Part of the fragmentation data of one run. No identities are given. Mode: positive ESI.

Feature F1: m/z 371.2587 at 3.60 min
119.088 24
128.063 20
131.087 21
155.085 18
183.108 20
185.133 20
353.247 36
354.253 35
355.263 29
371.259 100

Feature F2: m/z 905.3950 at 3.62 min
137.057 8
167.041 8
351.088 9
474.047 12
566.738 8
566.798 8
597.211 12
661.550 9
767.359 9
905.399 100

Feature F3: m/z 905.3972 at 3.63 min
180.068 10
199.046 10
383.653 11
404.143 10
431.175 14
446.087 11
739.405 12
901.372 11
903.378 17
905.398 100

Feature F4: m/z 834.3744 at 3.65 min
180.103 100
181.104 11
303.172 35
304.171 10
305.180 18
403.088 11
404.094 8
528.168 8
530.201 12
834.379 7

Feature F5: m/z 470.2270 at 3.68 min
89.059 7
99.083 7
138.055 8
159.114 7
181.111 7
345.148 100
346.142 13
467.240 7
468.304 22
470.228 19

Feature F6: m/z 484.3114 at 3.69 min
180.112 70
195.120 61
218.745 56
233.148 43
270.314 43
295.201 44
337.097 100
381.877 59
447.318 66
467.299 92

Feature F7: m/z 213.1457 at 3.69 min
107.049 10
124.088 8
129.984 10
144.000 12
159.121 5
162.008 8
195.103 8
199.053 6
202.069 12
213.144 100

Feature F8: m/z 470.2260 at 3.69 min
156.077 19
171.118 9
213.101 21
301.155 10
345.145 100
393.974 11
415.311 10
468.247 12
468.308 44
470.226 30

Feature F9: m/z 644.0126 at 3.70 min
192.109 11
236.072 9
337.079 10
337.116 16
418.486 11
480.218 9
552.087 11
554.128 13
641.326 10
644.010 100

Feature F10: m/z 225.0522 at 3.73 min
105.032 13
112.087 7
151.120 6
155.060 6
161.966 6
182.961 8
184.974 6
188.107 8
216.063 9
225.055 100

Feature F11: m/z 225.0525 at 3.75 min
86.061 9
95.085 7
121.027 7
150.064 8
156.995 7
179.001 7
187.033 7
188.032 11
205.041 7
225.053 100

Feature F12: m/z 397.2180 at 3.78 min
131.003 15
211.115 10
212.108 19
247.098 12
257.099 14
272.129 100
273.134 23
324.150 15
337.103 26
395.220 11

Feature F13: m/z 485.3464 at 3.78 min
156.085 46
180.100 48
213.169 41
285.073 40
289.205 41
359.159 100
360.165 91
395.294 67
472.016 55
483.211 48

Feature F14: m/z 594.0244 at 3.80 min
211.124 3
285.161 3
343.166 100
344.170 31
345.172 7
466.234 5
467.240 6
468.248 3
591.316 47
592.324 19

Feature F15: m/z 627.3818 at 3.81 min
180.101 14
246.922 9
329.142 8
364.950 9
477.986 13
539.991 9
623.030 13
624.036 100
625.023 10
625.351 8

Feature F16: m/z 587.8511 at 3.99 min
89.059 9
133.086 4
164.070 6
168.106 3
177.113 10
243.155 3
269.131 4
343.165 100
344.171 16
466.231 5

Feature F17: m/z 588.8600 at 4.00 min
89.061 9
124.079 6
133.085 11
155.100 6
164.072 6
177.112 9
343.166 100
344.170 25
466.238 6
467.243 6

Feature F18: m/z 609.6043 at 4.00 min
80.054 27
89.060 37
102.065 27
133.086 78
166.092 32
177.112 65
180.101 100
301.155 21
303.169 53
319.160 19

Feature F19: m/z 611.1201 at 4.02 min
89.060 100
102.068 55
124.079 42
133.085 85
177.113 89
180.103 67
199.129 22
303.171 35
319.166 21
589.278 22

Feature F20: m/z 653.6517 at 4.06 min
89.060 11
124.082 8
133.086 21
144.077 5
155.095 6
177.114 17
221.140 7
265.168 7
337.105 100
338.105 12

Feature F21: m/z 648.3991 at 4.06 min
131.070 8
133.085 22
146.098 11
177.114 14
199.127 7
212.135 8
215.140 6
337.105 100
338.107 20
494.779 6

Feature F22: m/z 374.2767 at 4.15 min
119.083 15
145.103 18
147.116 14
173.130 13
247.167 29
337.247 14
355.263 100
356.271 25
357.271 17
374.272 24

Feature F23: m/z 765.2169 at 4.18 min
89.060 100
102.069 44
124.085 27
133.087 98
155.098 42
166.092 30
177.111 72
199.127 39
221.141 45
243.152 56

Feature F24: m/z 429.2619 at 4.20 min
159.008 10
177.019 10
221.025 7
228.164 7
299.047 7
311.941 8
358.066 8
381.191 9
427.241 10
429.257 100

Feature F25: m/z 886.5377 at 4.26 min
89.060 61
102.068 20
133.087 100
146.093 27
177.114 42
199.124 20
221.137 35
243.151 21
265.162 35
884.789 27

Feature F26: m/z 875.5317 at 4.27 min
87.043 30
89.057 67
102.068 20
124.082 29
133.086 100
177.110 40
221.139 47
243.148 38
256.162 20
872.538 20

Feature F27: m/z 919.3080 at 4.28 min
89.060 100
117.088 35
124.081 26
133.087 64
144.076 18
166.087 25
168.104 21
177.111 49
243.154 20
917.787 25

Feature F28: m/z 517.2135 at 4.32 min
89.058 56
102.068 19
111.071 19
133.084 71
142.936 100
146.092 18
155.096 32
168.106 20
177.110 23
517.215 74

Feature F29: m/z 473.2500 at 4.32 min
120.084 8
147.116 9
149.130 10
161.132 9
215.175 9
221.153 8
275.200 16
357.275 100
358.280 32
375.288 13

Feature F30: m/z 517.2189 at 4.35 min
89.058 48
102.067 35
133.086 34
142.939 100
146.094 39
160.952 21
177.114 27
188.100 23
221.137 22
517.218 52

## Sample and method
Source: Homo sapiens
Acquired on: impact
Study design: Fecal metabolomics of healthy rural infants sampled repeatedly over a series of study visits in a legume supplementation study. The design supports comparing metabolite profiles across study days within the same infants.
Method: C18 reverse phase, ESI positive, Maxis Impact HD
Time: day 6
Clinical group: healthy
Material: feces
Extract: ethanol-water (9:1)
Study: Malawi Legume Study
Accession: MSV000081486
